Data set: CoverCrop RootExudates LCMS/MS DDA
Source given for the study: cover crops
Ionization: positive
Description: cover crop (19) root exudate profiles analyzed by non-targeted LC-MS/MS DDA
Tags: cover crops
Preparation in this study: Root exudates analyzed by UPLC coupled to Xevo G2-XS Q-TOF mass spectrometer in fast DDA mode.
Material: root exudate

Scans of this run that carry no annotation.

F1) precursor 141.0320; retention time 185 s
peak,M/Z,Height
1,58.935,41
2,59.930,37
3,68.055,197
4,81.045,167
5,95.061,999
6,96.057,40
7,96.064,132
8,96.069,236
9,114.052,32
10,115.042,43
11,115.056,310

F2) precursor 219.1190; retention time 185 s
peak,M/Z,Height
1,81.044,402
2,81.059,85
3,82.054,122
4,82.065,60
5,107.048,70
6,109.076,875
7,110.082,62
8,119.051,75
9,119.065,73
10,122.021,73
11,122.057,77
12,122.098,75
13,123.065,101
14,128.068,65
15,132.954,60
16,137.072,999
17,137.080,265
18,138.055,426
19,138.092,449
20,159.086,101
21,160.080,80
22,165.078,75
23,174.127,67
24,174.134,64
25,179.035,348
26,182.001,136
27,192.110,88
28,201.053,83

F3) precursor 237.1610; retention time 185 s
peak,M/Z,Height
1,69.046,104
2,83.057,103
3,83.062,121
4,95.058,152
5,95.071,121
6,95.085,360
7,110.065,207
8,112.090,102
9,116.046,92
10,120.046,242
11,137.070,121
12,137.115,119
13,138.060,193
14,138.094,261
15,139.046,106
16,149.099,92
17,150.100,219
18,155.080,154
19,155.119,999
20,156.076,453
21,156.086,129
22,156.101,102
23,160.050,138
24,165.138,309
25,177.140,152
26,192.111,104
27,194.118,92
28,209.072,100

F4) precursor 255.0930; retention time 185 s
peak,M/Z,Height
1,79.053,46
2,86.100,79
3,98.095,60
4,105.069,58
5,106.048,57
6,112.117,52
7,117.067,46
8,119.063,63
9,123.057,51
10,127.102,48
11,134.088,48
12,135.082,71
13,137.035,83
14,140.142,63
15,145.082,66
16,146.026,57
17,155.120,66
18,164.035,66
19,191.091,59
20,195.099,123
21,196.077,68
22,196.091,71
23,208.976,62
24,211.090,55
25,213.102,999
26,214.112,85
27,215.094,60
28,236.220,60

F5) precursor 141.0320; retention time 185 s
peak,M/Z,Height
1,58.068,103
2,68.050,41
3,75.022,37
4,81.045,250
5,81.941,39
6,83.057,41
7,83.067,81
8,95.018,41
9,95.057,616
10,95.063,999
11,96.070,392
12,97.075,53
13,115.062,154
14,126.029,39

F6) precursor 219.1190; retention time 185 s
peak,M/Z,Height
1,55.054,72
2,81.045,134
3,82.063,72
4,83.086,43
5,95.060,61
6,104.049,51
7,105.073,90
8,107.056,41
9,107.071,64
10,108.068,102
11,109.016,85
12,109.077,999
13,110.084,75
14,119.082,57
15,122.095,65
16,123.067,43
17,130.076,89
18,137.072,613
19,137.082,102
20,138.057,115
21,138.077,42
22,138.089,175
23,138.100,135
24,141.068,44
25,151.034,46
26,160.036,48
27,179.027,59
28,179.042,100

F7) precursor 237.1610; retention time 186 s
peak,M/Z,Height
1,69.047,68
2,70.067,97
3,83.059,161
4,91.055,73
5,95.063,88
6,95.085,92
7,95.092,67
8,109.077,55
9,120.048,128
10,127.054,83
11,131.066,92
12,137.067,168
13,138.055,75
14,138.090,153
15,139.051,81
16,146.058,73
17,146.081,64
18,154.982,97
19,155.082,146
20,155.121,999
21,156.064,92
22,156.074,133
23,165.144,97
24,169.136,70
25,194.104,59
26,219.147,78
27,220.092,54
28,222.115,53

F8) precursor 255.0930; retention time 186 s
peak,M/Z,Height
1,77.042,101
2,80.056,118
3,94.066,103
4,102.094,90
5,106.066,95
6,110.070,128
7,111.053,162
8,112.117,89
9,113.064,187
10,115.055,166
11,122.071,86
12,130.074,101
13,131.048,93
14,137.033,160
15,141.063,99
16,152.074,95
17,154.080,90
18,155.118,137
19,171.104,90
20,189.083,80
21,195.093,219
22,198.069,80
23,210.072,126
24,213.105,999
25,214.068,116
26,214.110,135
27,227.130,90
28,237.199,78

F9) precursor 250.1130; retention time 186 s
peak,M/Z,Height
1,77.041,174
2,79.050,136
3,91.054,109
4,96.084,104
5,98.101,136
6,104.055,283
7,105.070,122
8,106.057,149
9,106.067,106
10,107.051,319
11,114.090,102
12,121.023,122
13,121.031,263
14,131.061,999
15,131.072,199
16,132.066,116
17,133.063,118
18,135.044,411
19,135.050,328
20,150.051,154
21,150.058,104
22,157.073,150
23,158.097,123
24,159.053,218
25,175.061,118
26,186.125,104
27,204.142,539
28,205.067,115

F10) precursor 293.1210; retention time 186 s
peak,M/Z,Height
1,83.089,142
2,105.041,87
3,112.115,196
4,119.050,221
5,120.054,94
6,137.023,114
7,147.045,999
8,147.054,578
9,147.064,143
10,148.048,282
11,149.023,100
12,159.075,85
13,165.030,100
14,166.063,212
15,167.041,111
16,183.087,221
17,193.066,156
18,204.147,109
19,208.998,109
20,209.153,98
21,210.078,96
22,211.083,236
23,211.121,143
24,212.097,87
25,212.106,163
26,248.104,105
27,248.147,111
28,272.024,125

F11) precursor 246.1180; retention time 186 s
peak,M/Z,Height
1,81.069,92
2,83.084,97
3,85.027,106
4,105.054,80
5,117.077,99
6,118.069,149
7,128.063,66
8,144.079,111
9,146.060,358
10,148.078,101
11,149.022,276
12,149.029,115
13,160.073,105
14,164.074,999
15,164.083,292
16,165.024,101
17,165.069,169
18,165.082,104
19,167.085,170
20,172.089,97
21,185.067,194
22,195.059,80
23,200.145,97
24,203.091,158
25,204.106,76
26,219.032,68
27,229.071,106
28,229.102,172

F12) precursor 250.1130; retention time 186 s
peak,M/Z,Height
1,77.036,167
2,79.054,203
3,91.054,227
4,104.051,240
5,106.066,167
6,107.050,198
7,114.094,324
8,121.026,143
9,121.031,184
10,121.075,280
11,123.061,181
12,124.043,140
13,126.975,128
14,129.068,148
15,130.052,259
16,131.060,999
17,131.074,150
18,136.053,157
19,141.066,148
20,150.052,179
21,159.064,745
22,159.105,129
23,169.115,215
24,172.112,133
25,190.054,138
26,190.134,324
27,193.054,135
28,204.028,145
